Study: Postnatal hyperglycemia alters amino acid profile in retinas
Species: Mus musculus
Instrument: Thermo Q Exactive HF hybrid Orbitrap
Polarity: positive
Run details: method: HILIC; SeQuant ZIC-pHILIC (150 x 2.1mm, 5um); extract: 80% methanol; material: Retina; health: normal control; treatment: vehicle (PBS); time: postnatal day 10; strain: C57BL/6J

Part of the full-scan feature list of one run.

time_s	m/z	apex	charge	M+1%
543	387.076	3.4e4	-	-
544	217.154	3.2e5	-	-
544	115.051	1.8e5	-	-
544	164.074	1.2e5	-	-
544	192.123	7.4e4	-	-
544	103.033	4.8e4	-	-
544	305.982	4.6e4	-	-
544	445.165	4.2e4	-	-
544	872.263	3.9e4	-	-
544	285.014	3.8e4	-	-
544	172.096	3.5e4	-	-
545	891.585	1.0e5	-	-
547	155.042	4.1e4	-	-
548	279.101	3.4e5	1	17
548	517.169	3.3e5	-	-
548	215.139	2.2e5	-	-
548	252.144	2.0e5	-	-
548	405.176	1.6e5	-	-
548	90.056	8.4e4	-	-
548	308.085	5.7e4	-	-
548	146.165	5.6e4	-	-
548	397.256	4.8e4	-	-
548	248.124	4.1e4	-	-
550	269.088	3.0e5	-	-
550	267.119	2.8e5	-	-
550	205.097	2.8e5	-	-
550	150.058	2.6e5	-	-
550	112.051	2.0e5	-	-
550	268.104	1.5e5	-	-
550	116.417	1.2e5	-	-
550	197.165	9.3e4	-	-
550	419.315	8.3e4	-	-
550	180.159	7.7e4	-	-
550	303.216	5.7e4	-	-
550	876.318	5.7e4	-	-
551	70.076	1.7e5	-	-
551	70.055	1.5e5	-	-
551	353.424	5.9e4	-	-
551	628.311	5.1e4	-	-
551	904.762	4.7e4	-	-
553	421.144	1.2e5	-	-
553	115.728	1.1e5	-	-
553	116.415	1.0e5	-	-
553	122.158	9.8e4	-	-
553	98.061	9.1e4	-	-
553	819.299	6.8e4	-	-
553	651.271	6.7e4	-	-
553	324.053	6.4e4	-	-
553	226.192	5.8e4	-	-
553	100.530	3.8e4	-	-
554	121.088	3.0e5	-	-
554	221.017	8.6e4	-	-
554	333.172	7.7e4	-	-
554	112.087	5.6e4	-	-
554	71.063	4.7e4	-	-
554	213.094	4.2e4	-	-
554	301.083	3.9e4	-	-
554	100.529	3.4e4	-	-
555	237.147	3.4e5	-	-
555	117.051	2.9e5	-	-
555	160.034	2.0e5	-	-
555	70.055	1.7e5	-	-
555	163.111	1.7e5	-	-
555	194.048	8.2e4	-	-
555	115.727	8.2e4	-	-
555	253.116	7.0e4	-	-
555	461.615	5.7e4	-	-
555	279.248	5.1e4	-	-
555	290.159	4.8e4	-	-
555	242.151	4.5e4	-	-
555	200.027	3.2e4	-	-
557	70.077	1.5e5	-	-
557	115.726	1.4e5	-	-
557	116.418	1.4e5	-	-
557	219.019	1.3e5	-	-
557	284.186	4.6e4	-	-
557	464.289	3.7e4	-	-
558	494.197	4.3e4	-	-
558	74.073	3.7e4	-	-
559	72.081	9.8e4	-	-
559	509.137	9.0e4	-	-
559	341.108	4.0e4	-	-
559	876.117	3.4e4	-	-
561	211.105	2.8e5	-	-
561	158.092	1.5e5	-	-
561	161.100	6.9e4	-	-
561	230.113	5.1e4	-	-
561	152.070	4.9e4	-	-
562	163.053	2.7e5	-	-
562	465.173	6.2e4	-	-
562	186.123	4.4e4	-	-
562	252.095	4.4e4	-	-
562	75.100	3.8e4	-	-
563	126.066	2.0e5	-	-
563	297.144	1.1e5	-	-
563	437.133	6.5e4	-	-
563	302.081	5.5e4	-	-
563	333.130	5.4e4	-	-
563	632.157	5.3e4	-	-
563	96.069	5.3e4	-	-
563	109.076	4.3e4	-	-
563	120.066	3.3e4	-	-
563	876.517	3.1e4	-	-
565	190.107	2.2e5	-	-
565	170.052	1.1e5	-	-
565	260.058	9.7e4	-	-
565	240.107	7.1e4	-	-
565	177.087	5.1e4	-	-
565	166.072	4.8e4	-	-
565	214.126	3.8e4	-	-
565	103.956	3.4e4	-	-
567	130.068	2.2e5	-	-
567	121.065	2.0e5	-	-
567	194.112	4.6e4	-	-
567	181.904	3.7e4	-	-
568	363.155	3.4e5	1	18
568	223.107	3.0e5	1	12
568	183.078	2.1e5	-	-
568	385.137	1.5e5	1	27
568	298.114	1.4e5	-	-
568	127.076	1.4e5	-	-
568	100.113	1.3e5	-	-
568	235.080	1.1e5	-	-
568	170.132	1.1e5	-	-
568	137.060	9.6e4	-	-
568	112.051	9.2e4	-	-
568	171.089	8.7e4	-	-
568	373.182	7.5e4	-	-
568	219.134	7.2e4	-	-
568	226.079	6.9e4	-	-
568	206.081	6.7e4	-	-
568	103.055	6.3e4	-	-
568	126.103	6.0e4	-	-
568	107.049	6.0e4	-	-
568	284.135	4.8e4	-	-
568	407.118	4.7e4	-	-
568	160.076	4.4e4	-	-
568	228.232	4.3e4	-	-
568	101.070	4.2e4	-	-
568	261.054	3.6e4	-	-
568	233.135	3.4e4	-	-
568	139.119	3.4e4	-	-
568	106.066	3.2e4	-	-
570	194.045	3.2e5	-	-
570	143.081	2.1e5	-	-
570	175.058	1.4e5	-	-
570	98.078	8.2e4	-	-
570	220.071	4.7e4	-	-
570	160.108	4.1e4	-	-
570	109.065	4.1e4	-	-
570	188.070	4.1e4	-	-
570	401.102	3.9e4	-	-
570	276.066	3.2e4	-	-
571	214.090	4.2e5	1	5
571	243.095	2.3e5	-	-
571	393.169	1.5e5	1	24
571	164.070	1.0e5	-	-
571	221.113	7.7e4	-	-
571	279.046	6.7e4	-	-
571	191.111	4.3e4	-	-
571	110.072	3.8e4	-	-
571	235.128	3.5e4	-	-
571	146.027	3.3e4	-	-
573	250.051	1.8e5	-	-
573	236.072	1.7e5	-	-
573	105.043	1.5e5	-	-
573	369.213	1.5e5	-	-
573	231.145	1.4e5	-	-
573	134.118	1.1e5	-	-
573	193.095	1.0e5	-	-
573	136.047	1.0e5	-	-
573	429.101	9.7e4	-	-
573	192.060	9.3e4	-	-
573	165.016	9.2e4	-	-
573	276.107	6.3e4	-	-
573	220.037	5.9e4	-	-
573	195.074	5.2e4	-	-
573	144.096	4.4e4	-	-
573	89.108	4.3e4	-	-
573	261.120	4.0e4	-	-
573	277.085	4.0e4	-	-
573	384.063	3.5e4	-	-
574	100.076	3.0e5	-	-
574	204.086	1.5e5	-	-
574	247.128	1.2e5	-	-
574	243.108	1.1e5	-	-
574	168.077	7.8e4	-	-
574	230.095	7.7e4	-	-
574	128.071	7.4e4	-	-
574	136.105	6.9e4	-	-
574	230.121	6.0e4	-	-
574	130.966	5.4e4	-	-
574	266.074	5.4e4	-	-
574	186.076	5.4e4	-	-
574	162.984	4.2e4	-	-
574	339.345	3.7e4	-	-
574	255.008	3.4e4	-	-
575	244.129	3.9e5	-	-
575	190.143	1.8e5	-	-
575	88.076	1.5e5	-	-
575	212.040	5.1e4	-	-
577	161.092	4.1e5	-	-
577	155.154	2.7e5	-	-
577	334.139	2.5e5	-	-
577	248.027	1.6e5	-	-
577	291.070	1.5e5	-	-
577	181.008	1.4e5	-	-
577	146.092	1.0e5	-	-
577	168.063	1.0e5	-	-
577	140.038	6.9e4	-	-
577	150.058	3.9e4	-	-
578	162.037	3.7e5	-	-
578	162.261	2.5e5	-	-
578	150.077	2.2e5	-	-
578	347.094	8.1e4	-	-
578	180.044	7.0e4	-	-
579	97.992	1.2e5	-	-
579	233.914	9.3e4	-	-
581	144.065	1.7e5	-	-
581	174.033	1.7e5	-	-
581	100.530	5.2e4	-	-
582	283.116	5.6e4	-	-
583	161.546	2.3e5	-	-
583	162.681	2.1e5	-	-
583	323.217	1.8e5	-	-
583	279.250	1.1e5	-	-
583	461.619	1.1e5	-	-
583	157.078	9.3e4	-	-
583	279.118	9.1e4	-	-
583	160.206	6.9e4	-	-
585	146.149	4.1e5	-	-
585	283.123	4.1e5	-	-
585	161.542	2.8e5	-	-
585	162.685	2.6e5	-	-
585	162.362	1.5e5	-	-
585	148.097	1.3e5	-	-
585	186.936	1.1e5	-	-
585	628.315	1.0e5	-	-
585	353.429	9.6e4	-	-
585	226.193	8.3e4	-	-
585	115.404	7.9e4	-	-
585	133.840	7.1e4	-	-
585	88.356	6.9e4	-	-
585	137.984	6.1e4	-	-
585	78.267	5.2e4	-	-
585	69.812	5.0e4	-	-
586	85.029	1.7e5	-	-
586	574.095	1.3e5	-	-
586	161.862	1.1e5	-	-
586	904.780	1.0e5	-	-
588	269.039	3.4e5	-	-
588	291.021	1.8e5	-	-
588	161.130	1.4e5	-	-
588	87.045	9.3e4	-	-
588	133.842	6.6e4	-	-
588	332.075	6.1e4	-	-
588	101.060	5.4e4	-	-
588	112.087	4.9e4	-	-
588	81.045	3.8e4	-	-
588	100.530	3.4e4	-	-
589	160.098	3.5e5	-	-
589	147.115	1.2e5	-	-
589	180.044	1.1e5	-	-
589	387.134	8.6e4	-	-
589	353.425	7.5e4	-	-
589	346.054	4.3e4	-	-
590	146.086	2.8e5	-	-
590	220.064	1.5e5	-	-
590	181.008	7.3e4	-	-
590	164.066	6.1e4	-	-
592	144.102	2.1e5	-	-
592	203.102	1.8e5	-	-
592	277.089	1.3e5	-	-
592	176.092	1.3e5	-	-
592	190.119	1.0e5	-	-
592	84.064	8.2e4	-	-
592	276.051	7.3e4	-	-
592	235.913	5.8e4	-	-
592	388.128	5.1e4	-	-
592	214.032	3.7e4	-	-
593	407.111	3.4e5	1	16
593	596.217	2.5e5	1	27
593	259.092	2.2e5	-	-
593	197.089	9.2e4	-	-
593	241.154	4.5e4	-	-
594	128.954	3.7e5	-	-
594	171.095	3.7e4	-	-
596	213.123	3.2e5	1	13
596	188.035	1.9e5	-	-
596	129.066	1.1e5	-	-
596	172.121	5.7e4	-	-
596	244.079	5.0e4	-	-
596	201.016	4.7e4	-	-
596	279.159	4.5e4	-	-
596	88.022	3.9e4	-	-
596	149.027	3.6e4	-	-
596	254.080	3.3e4	-	-
596	140.959	3.2e4	-	-
597	254.069	1.8e5	1	10
597	136.062	1.7e5	-	-
597	344.088	1.6e5	-	-
597	357.213	1.0e5	-	-
597	350.101	1.0e5	-	-
597	190.107	9.4e4	-	-
597	270.119	9.1e4	-	-
597	194.049	6.6e4	-	-
597	89.035	6.1e4	-	-
597	372.083	5.7e4	-	-
597	207.080	5.2e4	-	-
597	130.159	4.5e4	-	-
597	366.070	4.5e4	-	-
597	291.155	4.1e4	-	-
597	180.159	3.7e4	-	-
597	343.234	3.5e4	-	-
597	320.243	3.4e4	-	-
597	182.048	3.3e4	-	-
597	220.101	3.3e4	-	-
598	160.108	1.3e5	-	-
598	161.038	6.8e4	-	-
598	131.082	6.4e4	-	-
598	193.068	4.4e4	-	-
598	234.982	3.9e4	-	-
601	246.108	4.4e4	-	-
601	212.064	3.5e4	-	-
603	199.180	2.0e5	-	-
603	147.022	9.9e4	-	-
603	112.051	8.5e4	-	-
603	169.133	4.3e4	-	-
603	299.018	3.3e4	-	-
604	80.949	2.5e5	-	-
604	148.034	3.6e4	-	-
605	248.113	1.8e5	1	11
605	82.946	8.1e4	-	-
605	190.082	6.3e4	-	-
605	349.117	6.1e4	-	-
605	185.053	3.9e4	-	-
607	163.053	2.0e5	-	-
607	104.091	6.8e4	-	-
608	275.135	8.5e4	-	-
608	204.098	8.1e4	-	-
608	104.052	7.2e4	-	-
608	212.040	6.3e4	-	-
608	330.129	6.0e4	-	-
610	269.088	8.8e4	-	-
610	163.071	7.3e4	-	-
610	265.085	5.1e4	-	-
611	314.084	3.0e5	1	10
611	431.141	1.3e5	1	16
611	225.071	9.0e4	-	-
611	194.084	6.5e4	-	-
611	138.055	4.8e4	-	-
611	337.160	3.8e4	-	-
613	292.102	3.6e5	1	10
613	114.092	2.1e5	-	-
613	230.113	1.9e5	1	9
613	210.061	1.8e5	1	6
613	204.087	1.7e5	1	7
613	401.177	1.1e5	1	17
613	447.220	1.1e5	1	18
613	222.097	9.7e4	-	-
613	309.129	7.7e4	1	13
613	177.044	4.2e4	-	-
613	718.023	4.0e4	-	-
613	186.076	3.5e4	-	-
614	100.076	3.5e5	1	4
614	185.165	2.8e5	1	8
614	168.077	1.4e5	-	-
614	713.068	1.4e5	1	11
614	711.070	1.2e5	1	12
614	178.071	8.1e4	-	-
614	717.062	7.2e4	-	-
614	230.096	7.1e4	1	18
614	276.065	6.5e4	-	-
614	709.073	5.9e4	-	-
614	261.119	5.6e4	-	-
614	366.139	5.0e4	-	-
614	184.073	4.8e4	-	-
614	203.139	4.5e4	-	-
614	179.041	4.3e4	-	-
614	272.134	4.0e4	-	-
614	258.064	3.9e4	-	-
614	198.124	3.6e4	-	-
614	265.103	3.6e4	-	-
614	338.050	3.4e4	-	-
614	720.020	3.2e4	-	-
615	176.078	1.5e5	-	-
615	198.010	6.7e4	-	-
615	304.086	5.7e4	-	-
615	208.045	3.6e4	-	-
615	111.044	3.5e4	-	-
615	118.063	3.2e4	-	-
617	290.134	1.9e5	1	11
617	212.175	1.7e5	-	-
617	200.113	1.1e5	-	-
617	165.076	6.0e4	-	-
617	129.055	5.9e4	-	-
617	147.065	3.7e4	-	-
618	332.095	3.2e5	1	12
618	181.033	3.1e5	1	3
618	170.042	7.6e4	-	-
